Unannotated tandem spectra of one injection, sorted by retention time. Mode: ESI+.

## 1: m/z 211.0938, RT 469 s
Product m/z,Abundance
70.9582,879
74.0040,379
84.9571,999
85.0624,564
92.9647,479
96.9597,559
109.9598,878
116.1298,88
122.9685,330
131.9035,288
134.0267,516
137.9601,190
172.1029,88
174.8770,868

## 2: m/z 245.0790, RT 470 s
Product m/z,Abundance
70.0661,645
70.0900,96
84.9582,662
88.0387,817
88.0815,48
102.0985,322
102.1234,55
107.0475,642
145.0998,999
145.1530,69
168.9899,490
187.9326,263
188.9986,184
210.0331,110

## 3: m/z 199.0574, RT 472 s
Product m/z,Abundance
62.0614,877
84.0788,233
85.0635,532
96.9605,999
97.0031,53
100.9417,135
102.0906,654
110.8929,106
120.9529,214
129.9292,210
142.0625,424
156.0787,435
156.8868,66
184.0731,42

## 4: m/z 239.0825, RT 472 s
Product m/z,Abundance
84.0781,434
84.9591,999
113.9656,565
114.9454,573
122.9754,518
124.0070,331
130.0854,459
130.9009,691
134.0957,568
138.0906,565
153.0914,373
162.9999,279
221.1642,360
239.0864,634

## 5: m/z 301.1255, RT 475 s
Product m/z,Abundance
102.0548,349
110.0712,45
112.0876,273
122.0640,130
123.1045,334
182.9365,174
197.1249,46
204.9030,165
221.1211,312
229.0378,169
229.1025,123
282.8479,70
283.1435,168
301.1244,999

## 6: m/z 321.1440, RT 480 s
Product m/z,Abundance
70.0635,879
109.0675,622
121.9901,630
149.0700,593
171.0926,999
172.0947,934
184.0760,920
200.0509,895
207.0219,447
213.1035,447
225.8497,887
247.0008,708
276.1305,443
286.1042,657

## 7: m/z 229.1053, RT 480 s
Product m/z,Abundance
72.0795,739
97.8989,277
140.9348,999
140.9635,133
141.9937,946
152.9069,760
154.1837,107
156.8874,435
158.2040,83
174.8754,647
174.9301,85
182.9351,388
185.1669,499
229.1014,295

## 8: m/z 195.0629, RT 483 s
Product m/z,Abundance
68.9332,244
70.9563,999
70.9993,34
84.9578,351
92.9017,642
109.9585,254
113.9395,790
113.9841,24
120.0787,599
150.9117,755
166.0135,145

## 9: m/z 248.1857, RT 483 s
Product m/z,Abundance
74.9308,999
88.0753,816
110.9771,521
124.9874,597
141.0010,778
147.9901,492
149.9064,919
150.0204,489
154.0242,419
187.1525,731
188.9031,898
216.0358,476
217.8587,577
231.1723,414

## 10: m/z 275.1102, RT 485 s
Product m/z,Abundance
111.0424,125
115.0371,31
159.0250,75
181.0139,48
187.0576,183
197.0796,60
201.8914,41
231.0847,604
231.2824,28
231.8329,35
239.8896,57
257.1330,90
259.1133,159
275.1089,999

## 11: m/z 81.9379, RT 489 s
Product m/z,Abundance
66.4911,999
66.5177,100
66.5307,69

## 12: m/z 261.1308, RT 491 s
Product m/z,Abundance
86.0962,200
110.1105,30
119.0042,22
140.9615,118
140.9959,9
156.8914,60
156.9522,7
163.0289,73
178.9052,93
185.0108,24
204.1749,17
226.8701,19
252.7975,32
261.1327,999

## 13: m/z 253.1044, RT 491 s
Product m/z,Abundance
89.0588,999
97.9787,87
121.0232,377
125.9792,268
136.9236,86
139.0197,126
140.0004,382
140.9161,431
151.8556,114
164.0648,184
168.9918,196
172.0168,175
195.0301,75
253.1014,648

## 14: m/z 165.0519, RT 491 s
Product m/z,Abundance
84.9600,999
84.9968,24
85.9619,62
94.0641,147
103.0542,48
119.0083,90
120.0777,115

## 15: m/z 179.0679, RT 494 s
Product m/z,Abundance
73.0635,40
74.9309,251
74.9478,56
82.9810,278
95.9712,405
97.9668,541
99.0421,92
108.9764,434
120.0799,278
120.9532,999
133.0239,220
135.9992,79
138.0993,381
140.9806,195

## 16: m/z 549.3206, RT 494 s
Product m/z,Abundance
141.1366,239
153.1030,331
234.1280,315
315.1902,292
334.8639,281
371.9478,476
375.9934,381
430.3939,248
430.8012,499
435.7596,243
461.2204,999
462.2220,600
463.2257,316
471.2938,385

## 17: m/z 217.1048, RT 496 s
Product m/z,Abundance
62.9821,175
70.0641,200
82.9794,119
86.1058,24
87.0257,68
93.0666,114
101.8569,19
108.0792,182
144.9942,187
145.0323,14
153.0906,147
199.9245,31
200.0104,151
217.1029,999

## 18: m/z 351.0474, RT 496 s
Product m/z,Abundance
94.0253,110
95.0343,283
102.9697,55
127.0049,160
128.0131,59
134.0939,76
170.0228,84
198.0554,141
215.0523,68
249.0720,73
279.0016,180
280.0094,463
293.1818,72
351.0473,999

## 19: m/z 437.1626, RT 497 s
Product m/z,Abundance
80.9483,75
157.0932,113
187.0345,60
218.9986,90
221.1267,69
232.0893,139
275.1080,167
355.9372,106
359.1311,158
370.0924,128
377.1393,72
401.8072,108
402.2305,54
437.1612,999

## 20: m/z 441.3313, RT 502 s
Product m/z,Abundance
81.0682,32
123.1151,81
140.1435,467
184.1668,108
202.1059,36
225.0937,34
263.1370,35
273.8128,66
283.3335,60
286.3067,65
324.9808,32
341.2416,115
342.2436,46
441.3317,999

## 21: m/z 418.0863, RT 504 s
Product m/z,Abundance
83.0481,734
83.0661,141
100.0732,354
105.9794,999
143.0318,387
204.0309,228
226.2473,189
245.0993,185
252.8648,397
263.0216,150
304.8960,739
339.1047,204
376.1281,465
377.1548,192

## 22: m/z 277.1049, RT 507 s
Product m/z,Abundance
84.0537,608
100.9884,186
122.0546,273
145.0156,606
151.0044,203
176.0732,450
178.9989,307
189.0420,640
190.9413,581
216.1360,411
218.1164,664
233.0707,999
247.0827,354
259.1115,495

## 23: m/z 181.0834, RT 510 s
Product m/z,Abundance
64.9705,41
84.9587,65
93.0700,215
95.9726,206
97.9433,92
97.9686,999
98.9366,142
100.9289,55
112.0856,129
134.8920,49
139.0747,48
139.9609,38
140.9563,139
164.0801,119

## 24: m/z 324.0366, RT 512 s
Product m/z,Abundance
94.0253,194
95.0343,610
114.0337,167
176.1049,147
182.9867,214
189.0432,215
190.0463,107
192.8565,118
196.8554,165
231.8359,143
233.0692,202
249.0670,153
278.1016,189
324.0356,999

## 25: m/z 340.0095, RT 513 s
Product m/z,Abundance
70.0630,891
96.9373,327
139.0901,461
140.9145,999
146.0714,639
156.9914,513
192.8858,450
194.8588,235
214.9085,324
215.0251,931
229.0970,292
250.9202,263
273.8564,237
295.0413,506

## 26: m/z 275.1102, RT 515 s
Product m/z,Abundance
109.0631,25
132.0112,20
142.9984,11
145.0168,138
155.0136,17
167.0132,28
187.0611,10
188.8685,20
189.0411,30
189.0602,18
190.0449,16
217.1031,191
218.1199,14
275.1098,999

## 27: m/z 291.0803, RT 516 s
Product m/z,Abundance
100.0390,450
103.0210,703
113.9495,679
115.0060,682
125.9850,668
134.0979,844
145.0172,592
159.0325,999
189.0410,477
191.0009,462
200.8816,550
203.0581,580
207.1352,422
235.0674,477

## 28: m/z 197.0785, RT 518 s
Product m/z,Abundance
72.9360,724
85.9638,834
88.9798,390
94.9646,486
95.0826,539
97.0649,398
99.0436,999
106.9717,719
113.9625,463
116.9748,696
138.9484,703
138.9625,520
150.9617,443
162.0906,353

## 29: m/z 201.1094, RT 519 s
Product m/z,Abundance
62.0597,453
68.0480,525
85.0639,176
88.0744,174
96.0897,305
102.0909,999
102.1336,34
103.0840,28
120.9525,310
146.9194,28
159.1862,22
160.1069,83
162.9036,353
162.9807,234

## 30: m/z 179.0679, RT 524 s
Product m/z,Abundance
81.0684,705
95.0481,627
95.9415,92
95.9718,427
96.9725,603
97.0305,40
120.9537,999
121.1094,100
138.9858,767
139.0446,35
139.1154,424
139.1520,27
161.0227,375
163.0871,229

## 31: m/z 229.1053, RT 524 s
Product m/z,Abundance
111.9959,362
151.0501,121
181.8754,368
196.1668,43
201.1401,999
201.2574,29
204.8964,34
229.1020,230

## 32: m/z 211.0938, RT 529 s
Product m/z,Abundance
83.0498,529
84.9588,300
109.0975,313
111.9970,999
128.0286,430
138.9629,922
138.9756,683
150.0236,731
152.9807,483
159.0788,548
168.1372,470
194.1137,508
200.0665,427
211.0936,776

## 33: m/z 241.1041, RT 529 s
Product m/z,Abundance
62.0577,340
74.9299,319
102.0908,999
120.9968,353
123.1125,231
128.1052,291
130.8881,439
152.9986,507
154.1455,756
166.0853,403
195.1498,439
197.0380,375
206.1230,245
223.0925,305

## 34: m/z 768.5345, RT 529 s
Product m/z,Abundance
80.9473,268
82.9457,121
175.0333,101
328.2271,122
334.8467,98
342.9933,88
573.5528,218
651.0269,154
657.7580,176
668.4387,91
733.4846,263
733.7515,103
752.6428,156
768.5362,999

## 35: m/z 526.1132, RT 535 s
Product m/z,Abundance
69.0358,22
144.1028,27
239.0914,34
292.0547,22
311.1464,38
335.0476,18
384.2739,14
386.9456,39
408.0263,20
422.0904,25
457.0461,30
494.2930,13
512.4165,14
526.1149,999

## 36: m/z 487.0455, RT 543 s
Product m/z,Abundance
136.0607,195
241.0557,155
266.9918,299
278.7736,174
291.0833,179
357.2547,151
374.9547,183
383.2857,199
400.1351,199
408.0547,152
408.9150,154
416.0228,268
439.2071,211
487.0429,999

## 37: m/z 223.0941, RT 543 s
Product m/z,Abundance
67.0024,659
72.0430,583
89.0590,759
95.0834,495
106.1388,139
139.1168,999
145.9108,777
146.8596,265
149.0220,374
150.0253,613
151.9185,814
152.9259,869
162.9106,702
167.0024,383

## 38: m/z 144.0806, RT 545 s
Product m/z,Abundance
60.9364,61
62.9270,116
62.9826,182
72.9359,181
73.9438,310
77.0399,460
82.0638,281
94.0628,208
99.9571,234
101.9563,233
104.0079,240
107.0489,251
127.0553,281
144.0795,999

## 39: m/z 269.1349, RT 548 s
Product m/z,Abundance
105.0346,268
132.1040,127
145.0501,215
150.0967,241
153.9945,168
154.0471,225
193.1384,165
197.9982,111
202.1098,117
211.0934,556
212.0939,188
213.2075,164
234.8959,139
269.1351,999

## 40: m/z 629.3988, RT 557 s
Product m/z,Abundance
84.0783,70
99.0434,160
134.9374,53
166.1590,96
184.1680,155
379.2029,49
440.8737,38
446.7400,121
457.4518,140
466.9649,110
523.7435,56
538.7668,89
577.0516,53
629.4009,999

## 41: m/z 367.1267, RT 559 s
Product m/z,Abundance
100.9905,49
145.0148,112
165.1027,43
176.9983,76
189.0433,106
215.0574,67
231.0508,47
233.0687,519
235.0738,39
277.0957,719
278.0968,192
303.1111,38
321.1212,999
322.1235,308

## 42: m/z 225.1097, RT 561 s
Product m/z,Abundance
92.0474,332
95.0480,337
97.0651,117
97.9683,110
102.0889,233
109.0641,283
118.9186,503
124.9897,64
139.0120,97
142.9382,159
150.9589,167
151.0062,114
167.0039,247
225.1090,999

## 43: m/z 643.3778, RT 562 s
Product m/z,Abundance
73.0284,162
122.9274,93
159.0279,76
185.1729,188
189.0467,79
245.9312,51
260.1144,50
302.1987,95
466.8262,119
512.4359,125
543.2950,205
627.3855,108
630.6145,55
643.3774,999

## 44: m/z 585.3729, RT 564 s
Product m/z,Abundance
62.9805,41
102.0912,177
103.0940,67
123.1156,138
128.1070,101
184.1650,43
382.7974,56
385.2652,52
402.2074,68
482.9874,42
509.7925,47
512.8867,52
550.5971,38
585.3736,999

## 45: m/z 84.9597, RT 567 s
Product m/z,Abundance
60.0102,34
79.9409,999
79.9631,134
79.9801,79

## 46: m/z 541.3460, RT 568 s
Product m/z,Abundance
124.1196,194
141.1463,350
180.0987,271
202.1060,656
210.0757,175
228.1195,147
284.1825,190
284.2051,205
301.0901,196
341.2468,298
342.2418,527
356.9341,121
396.4863,245
541.3460,999

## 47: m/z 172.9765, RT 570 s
Product m/z,Abundance
70.0640,275
71.0489,483
72.9381,604
73.9439,288
81.0693,482
85.0638,411
86.9521,272
90.9029,627
91.0531,454
96.9606,999
97.0636,201
107.0828,112
118.0336,517
131.9269,386

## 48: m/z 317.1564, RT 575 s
Product m/z,Abundance
78.0543,22
85.9816,30
102.0901,51
103.0955,89
189.1016,43
217.1066,32
221.1232,39
259.1148,999
259.1771,32
260.1171,68
261.1278,138
262.1337,24
282.8796,23
317.1550,223

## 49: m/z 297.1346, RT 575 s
Product m/z,Abundance
83.0480,105
89.0599,999
133.0853,171
138.0128,57
139.0052,46
155.0690,140
190.9054,36
191.8354,45
193.1151,67
220.0940,51
261.1109,44
262.1981,59
268.1855,37
279.1086,45

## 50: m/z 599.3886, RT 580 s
Product m/z,Abundance
111.0989,14
184.1683,225
185.1705,16
186.1758,17
205.1316,25
216.1236,105
298.2004,65
299.2021,33
385.2654,29
441.3236,17
499.3013,50
500.3009,18
550.7769,16
599.3890,999

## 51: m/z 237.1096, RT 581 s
Product m/z,Abundance
83.0490,772
97.0605,776
108.0829,234
119.0487,374
126.9806,270
141.9229,335
150.9126,454
152.0165,351
159.0075,172
181.0158,814
194.0821,604
199.0258,624
220.8063,270
237.1094,999

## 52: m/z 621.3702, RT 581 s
Product m/z,Abundance
102.0528,115
140.1432,101
184.1699,169
215.0138,43
259.9372,44
298.2047,57
299.2007,76
324.6916,49
364.7995,126
442.9161,42
467.3470,155
541.3059,45
581.6896,91
621.3705,999

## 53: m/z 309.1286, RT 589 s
Product m/z,Abundance
62.9810,139
81.0303,105
81.0682,121
98.0952,186
107.0691,137
147.0542,125
158.0773,123
158.8821,105
214.0219,134
217.0823,224
231.0764,115
237.0222,169
260.9122,149
309.1313,999

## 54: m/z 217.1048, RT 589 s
Product m/z,Abundance
75.0451,999
84.9576,219
93.9748,609
97.1013,726
97.9667,699
99.0423,733
111.8919,509
125.0282,501
132.0788,481
136.9198,189
144.0204,430
178.9578,292
184.1045,878
217.1051,705

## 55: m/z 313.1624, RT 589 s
Product m/z,Abundance
67.0532,581
81.0663,435
84.0820,996
99.0437,522
101.0577,392
102.0893,450
124.1196,334
144.0628,419
145.0164,650
145.0492,496
155.9859,425
183.0274,663
290.8453,345
313.1591,999

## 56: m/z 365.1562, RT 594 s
Product m/z,Abundance
82.9794,51
84.0811,51
100.9913,26
145.0218,54
189.0427,92
233.0686,208
237.0432,32
259.0858,32
274.1623,21
277.0978,119
303.1105,57
321.1220,63
347.1644,45
365.1553,999

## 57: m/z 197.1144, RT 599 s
Product m/z,Abundance
79.0529,272
79.9809,999
81.0309,660
84.9624,316
93.0673,431
94.0200,563
96.9589,576
97.0660,347
100.9534,234
111.0406,642
119.0856,715
137.0249,497
139.0702,308
154.1021,463

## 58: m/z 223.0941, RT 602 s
Product m/z,Abundance
70.9594,595
96.9616,731
97.9466,663
98.9531,560
112.9883,536
134.9891,935
137.9660,759
142.9324,693
149.0961,720
159.9449,992
163.0717,599
163.9766,618
167.0350,882
195.1184,999

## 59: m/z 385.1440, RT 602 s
Product m/z,Abundance
61.0831,114
120.0793,83
168.0161,126
184.1303,102
206.0893,105
218.0190,59
222.8684,151
253.0986,121
292.8166,89
305.0923,69
327.1982,77
339.8921,90
370.0242,73
385.1437,999

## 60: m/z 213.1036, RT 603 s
Product m/z,Abundance
60.9859,599
92.9658,830
96.9933,481
99.0433,226
101.9370,298
107.0256,822
114.0907,241
117.9592,345
141.0554,300
142.1318,902
150.0892,528
169.1322,999
206.0903,816
213.1046,389

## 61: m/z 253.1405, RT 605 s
Product m/z,Abundance
69.0712,328
84.9594,519
85.0285,372
96.9977,553
110.9886,261
111.0425,419
114.9833,457
167.1044,454
177.8988,244
183.0858,378
195.1007,440
199.9998,241
210.1255,237
253.1387,999

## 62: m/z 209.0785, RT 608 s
Product m/z,Abundance
70.9585,186
81.9510,343
84.0469,154
96.9701,564
104.9553,168
108.0441,465
109.0297,237
111.0802,423
126.9477,138
127.9555,187
139.9936,906
149.0954,341
152.1039,999
155.1021,276

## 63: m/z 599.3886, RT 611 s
Product m/z,Abundance
84.0783,343
180.1153,196
184.1694,220
210.0212,211
217.1254,211
385.2678,184
394.0140,142
459.4910,127
468.0268,136
526.2225,150
549.0677,134
582.2704,178
583.9094,145
599.3893,999

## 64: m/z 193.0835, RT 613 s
Product m/z,Abundance
82.0720,619
84.9585,999
89.0583,343
91.0523,997
92.0582,133
96.9956,692
111.0791,298
134.0404,189
134.0567,303
135.0421,493
157.9432,151
175.9170,692
185.1067,548
187.9087,277

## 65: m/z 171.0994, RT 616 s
Product m/z,Abundance
69.0685,382
69.9600,240
73.9438,325
85.0643,326
95.0849,228
96.9594,428
99.0614,196
100.9331,633
101.9393,999
104.9566,408
112.9553,310
122.9652,248
124.0718,239
125.0959,270

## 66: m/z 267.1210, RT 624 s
Product m/z,Abundance
109.0647,189
115.0754,194
123.0421,447
131.0830,162
179.1026,212
190.9577,458
191.0685,367
194.0789,172
197.8778,281
209.0763,411
210.0793,172
225.1059,222
251.1250,150
267.1183,999

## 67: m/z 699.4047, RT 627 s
Product m/z,Abundance
101.0216,27
202.1042,43
216.1225,89
228.1222,35
284.1826,144
285.1779,30
298.1987,32
405.8562,20
469.0545,25
485.2590,24
487.2909,31
503.0129,23
631.3885,29
699.4046,999

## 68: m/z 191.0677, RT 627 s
Product m/z,Abundance
72.0361,211
84.0794,230
91.0529,200
91.9014,69
96.0860,89
105.9492,368
107.0511,132
122.9648,261
139.0049,965
142.0062,76
148.0754,646
148.1273,51
148.9501,999
160.9096,330

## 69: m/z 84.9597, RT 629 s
Product m/z,Abundance
67.4545,999
67.4892,68
72.7808,250
74.9825,374

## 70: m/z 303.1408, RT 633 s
Product m/z,Abundance
66.0415,135
107.0829,63
112.0491,78
137.9603,65
141.0532,155
143.0683,81
169.0834,106
183.0977,142
184.1667,178
197.8904,77
201.8624,181
256.8641,88
271.0165,85
303.1409,999

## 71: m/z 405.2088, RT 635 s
Product m/z,Abundance
90.0565,33
123.1133,37
228.9732,36
229.9694,28
231.0876,23
246.0787,25
255.0408,38
260.1136,34
298.8831,48
347.1666,965
348.1703,279
349.1820,100
349.2621,27
405.2086,999

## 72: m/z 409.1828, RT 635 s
Product m/z,Abundance
145.0157,69
171.0318,107
179.1033,132
189.0406,147
201.0602,63
207.0510,145
231.0523,150
233.0667,121
240.1640,82
259.0824,81
277.0927,137
365.1448,99
391.1898,69
409.1830,999

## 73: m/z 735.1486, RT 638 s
Product m/z,Abundance
193.1156,84
203.0568,63
380.0661,105
401.0496,732
401.1084,70
402.0499,138
403.0506,50
533.0693,111
676.8893,56
685.9741,73
691.1578,121
692.1615,87
728.5084,108
735.1476,999

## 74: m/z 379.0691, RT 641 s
Product m/z,Abundance
81.0696,98
133.0050,148
176.9952,999
177.9973,120
178.9898,67
202.1043,58
203.0585,55
207.1481,81
216.1234,69
217.0493,67
241.9746,100
261.0595,62
291.1098,75
304.1534,66

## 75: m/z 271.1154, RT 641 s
Product m/z,Abundance
69.0674,652
84.9593,499
111.0434,516
123.0415,358
137.0455,746
140.1396,455
145.0500,505
148.9395,708
165.9702,999
183.0281,410
202.1077,436
213.0551,748
228.0979,742
255.0690,352

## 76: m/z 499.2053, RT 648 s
Product m/z,Abundance
100.9914,71
153.1419,207
184.1673,69
233.0670,163
300.0048,61
325.1534,109
338.6967,78
350.7991,71
356.9812,78
394.2622,101
428.8226,106
453.1987,999
454.2046,504
499.2059,191

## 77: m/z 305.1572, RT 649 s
Product m/z,Abundance
67.0530,152
69.0330,79
85.0637,129
102.0902,121
104.0692,85
123.0780,80
145.9982,117
152.9905,64
173.0146,44
200.1599,46
234.9282,70
245.0827,79
260.1082,45
305.1567,999

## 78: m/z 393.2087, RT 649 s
Product m/z,Abundance
102.0904,155
123.1168,293
160.0401,72
172.0340,87
200.1377,175
202.1094,110
215.9720,156
226.0704,79
236.0390,132
302.1924,75
309.1223,87
316.0533,124
361.1784,241
393.2094,999

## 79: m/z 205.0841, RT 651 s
Product m/z,Abundance
90.0498,97
100.9905,999
128.9389,190
129.9127,356
191.8348,282

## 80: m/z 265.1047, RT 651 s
Product m/z,Abundance
107.0840,608
110.9751,381
122.0239,532
131.0283,227
153.9825,380
177.0370,184
182.1555,708
184.8796,226
207.1844,414
208.9900,336
209.0808,190
212.9445,186
226.0756,364
265.1041,999

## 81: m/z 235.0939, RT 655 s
Product m/z,Abundance
91.0503,868
98.0967,318
106.0114,999
106.0382,116
113.9618,329
116.0524,689
116.0998,65
132.9357,107
179.0620,346
182.0737,331
196.8499,105
205.0159,165
217.1200,765
219.0982,109

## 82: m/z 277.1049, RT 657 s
Product m/z,Abundance
86.0948,999
96.9693,277
115.0059,521
120.0812,880
121.0818,380
123.1151,297
133.1000,501
138.1250,417
138.1573,61
176.0730,244
191.1016,414
191.8742,143
257.9618,50
272.7445,626

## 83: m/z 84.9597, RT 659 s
Product m/z,Abundance
60.9289,136
84.9584,999

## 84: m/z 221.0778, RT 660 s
Product m/z,Abundance
62.9812,452
78.9847,999
93.0556,411
136.0756,531
141.9356,629
145.0307,373
148.0766,215
149.0219,956
151.9211,677
162.0893,536
165.0755,494
181.0686,184
204.1369,783
206.1159,345

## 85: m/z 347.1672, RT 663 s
Product m/z,Abundance
70.0641,55
90.9743,67
96.9193,56
112.0394,57
136.0628,61
145.0158,48
145.0503,59
199.1335,58
275.1425,90
286.1460,53
289.1627,59
306.1424,53
330.1718,54
347.1669,999

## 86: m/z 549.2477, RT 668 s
Product m/z,Abundance
83.0506,41
87.0428,39
110.0687,51
369.0184,21
374.2073,26
415.4069,27
481.2599,999
482.2650,281
483.2657,135
484.2677,59
503.2376,110
504.2379,20

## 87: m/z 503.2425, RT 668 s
Product m/z,Abundance
90.0610,60
102.0534,102
133.0867,62
221.1151,66
283.1106,135
286.1716,71
287.1484,85
290.1593,116
296.0855,145
309.0264,71
309.1242,132
310.1359,92
376.2623,98
503.2426,999

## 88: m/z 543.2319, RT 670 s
Product m/z,Abundance
145.0165,123
273.1585,88
303.1095,76
324.7425,23
328.8183,31
402.2543,26
453.6960,24
480.7907,25
497.2258,999
497.6784,48
497.9123,22
497.9775,22
498.2402,121
524.6228,70

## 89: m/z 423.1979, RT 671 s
Product m/z,Abundance
90.9759,149
165.0886,114
176.0888,125
216.1181,151
221.9954,196
260.8318,163
269.1364,177
273.0963,108
293.0325,124
337.1560,193
355.1599,129
371.7997,158
407.2014,118
423.2012,999

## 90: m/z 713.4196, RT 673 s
Product m/z,Abundance
81.0714,29
203.0281,37
216.1211,195
217.1230,121
298.1993,44
392.1540,40
432.9959,31
499.2958,116
522.7701,42
549.7818,31
620.7769,37
668.7950,29
674.9053,31
713.4214,999

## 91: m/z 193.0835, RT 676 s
Product m/z,Abundance
81.0539,458
81.0740,94
84.9586,265
106.9514,651
106.9820,56
107.0830,999
108.0819,357
108.9616,343
108.9885,57
135.0897,82
148.1107,194
157.8446,171
176.1044,976
176.1427,128

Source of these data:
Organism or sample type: Homo sapiens
Acquired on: 6540 Q-TOF LC/MS
Study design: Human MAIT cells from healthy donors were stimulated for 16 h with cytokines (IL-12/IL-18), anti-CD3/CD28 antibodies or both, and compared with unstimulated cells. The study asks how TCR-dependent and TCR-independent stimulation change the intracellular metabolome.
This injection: treatment: IL-12/IL-18 plus anti-CD3/CD28; material: MAIT cells (CD161+ TCR Va7.2+), intracellular extract; time: 16 h
Title: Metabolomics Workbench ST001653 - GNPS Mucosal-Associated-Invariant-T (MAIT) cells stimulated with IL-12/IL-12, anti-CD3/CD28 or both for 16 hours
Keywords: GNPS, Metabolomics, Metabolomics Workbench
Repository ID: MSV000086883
